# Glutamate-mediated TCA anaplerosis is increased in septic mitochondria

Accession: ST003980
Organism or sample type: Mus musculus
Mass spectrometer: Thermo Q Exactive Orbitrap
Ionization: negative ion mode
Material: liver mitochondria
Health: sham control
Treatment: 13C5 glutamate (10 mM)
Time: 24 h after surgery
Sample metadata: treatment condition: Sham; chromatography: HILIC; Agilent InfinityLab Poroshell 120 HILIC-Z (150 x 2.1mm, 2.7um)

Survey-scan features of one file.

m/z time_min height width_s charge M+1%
87.045 18.13 1.3e7 5 - -
87.045 18.21 1.3e7 8 - -
141.017 18.26 5.6e6 3 - -
159.103 18.30 6.9e7 5 1 8
87.045 18.32 9.1e6 3 - -
159.103 18.36 5.8e7 8 - -
145.087 18.38 6.6e6 5 - -
145.087 18.50 7.1e6 2 - -
159.103 18.51 2.6e7 11 - -
141.017 18.55 8.7e6 15 - -
145.087 18.62 1.2e7 12 1 0
87.045 18.67 6.2e6 10 - -
145.087 18.74 7.4e6 5 - -
159.103 18.84 1.6e7 8 - -
87.045 18.84 6.4e6 5 - -
141.017 18.85 1.1e7 4 - -
87.045 18.90 4.9e6 3 - -
87.045 18.94 5.2e6 3 - -
141.017 18.99 1.3e7 2 - -
103.040 19.09 4.9e6 4 - -
159.103 19.10 1.5e7 10 - -
141.017 19.10 1.4e7 8 - -
87.045 19.10 6.0e6 4 - -
141.017 19.14 1.4e7 6 - -
277.157 19.16 1.1e7 9 1 17
87.045 19.16 5.9e6 2 - -
141.017 19.21 1.4e7 4 - -
167.062 19.30 5.9e6 2 - -
87.045 19.31 6.3e6 11 - -
103.040 19.31 5.3e6 7 - -
141.017 19.32 1.7e7 7 - -
167.062 19.35 1.4e7 7 1 11
277.157 19.37 7.8e6 9 1 15
159.103 19.40 1.5e7 6 - -
87.045 19.40 6.3e6 6 - -
141.017 19.41 2.7e7 15 1 4
201.026 19.46 1.1e7 16 1 6
159.103 19.47 1.4e7 7 - -
217.004 19.52 1.2e7 25 1 7
87.045 19.54 6.3e6 5 - -
141.017 19.62 2.1e7 5 - -
159.103 19.64 1.6e7 8 - -
87.045 19.67 6.7e6 11 - -
159.103 19.71 1.6e7 7 - -
141.017 19.74 2.2e7 7 - -
141.017 19.84 2.1e7 5 - -
87.045 19.92 6.1e6 5 - -
141.017 19.99 2.1e7 14 - -
87.045 20.14 6.8e6 15 - -
103.040 20.14 5.9e6 31 - -
159.103 20.15 1.7e7 16 - -
87.045 20.22 6.4e6 4 - -
87.045 20.24 5.7e6 3 - -
141.017 20.29 2.0e7 2 - -
87.045 20.32 6.8e6 6 - -
159.103 20.35 1.7e7 8 - -
103.040 20.39 5.6e6 6 - -
141.017 20.43 1.9e7 6 - -
87.045 20.49 7.4e6 16 - -
141.017 20.51 1.8e7 5 - -
103.040 20.56 5.6e6 8 - -
159.103 20.59 1.7e7 2 - -
171.103 20.59 4.8e6 15 - -
141.017 20.61 1.9e7 6 - -
141.017 20.63 1.7e7 3 - -
87.045 20.64 6.5e6 3 - -
171.103 20.65 6.1e6 4 - -
171.103 20.69 7.1e6 2 - -
141.017 20.73 1.6e7 2 - -
171.103 20.75 9.3e6 4 - -
159.103 20.76 1.8e7 6 - -
141.017 20.85 1.7e7 4 - -
87.045 20.89 6.6e6 9 - -
159.103 20.90 1.9e7 6 - -
141.017 20.96 1.7e7 5 - -
171.103 21.01 2.4e7 19 1 0
135.045 21.04 6.5e6 2 - -
159.103 21.08 2.0e7 5 - -
135.045 21.08 8.3e6 6 1 10
103.040 21.08 5.3e6 15 - -
141.017 21.17 1.9e7 15 - -
141.017 21.20 1.7e7 3 - -
87.045 21.22 6.0e6 4 - -
87.045 21.27 7.3e6 5 - -
159.103 21.32 2.3e7 15 - -
141.017 21.32 1.7e7 7 - -
103.040 21.33 5.0e6 22 - -
87.045 21.39 7.1e6 8 - -
159.103 21.47 2.8e7 8 - -
141.017 21.52 1.3e7 11 - -
87.045 21.54 8.3e6 3 - -
159.103 21.55 6.4e7 5 - -
87.045 21.57 9.5e6 2 - -
159.103 21.59 1.2e8 3 - -
87.045 21.59 1.2e7 3 - -
87.045 21.61 1.1e7 2 - -
87.045 21.63 1.3e7 4 - -
241.106 21.67 1.1e7 14 1 12
212.076 21.67 7.0e6 11 - -
160.106 21.68 1.9e7 5 1 0
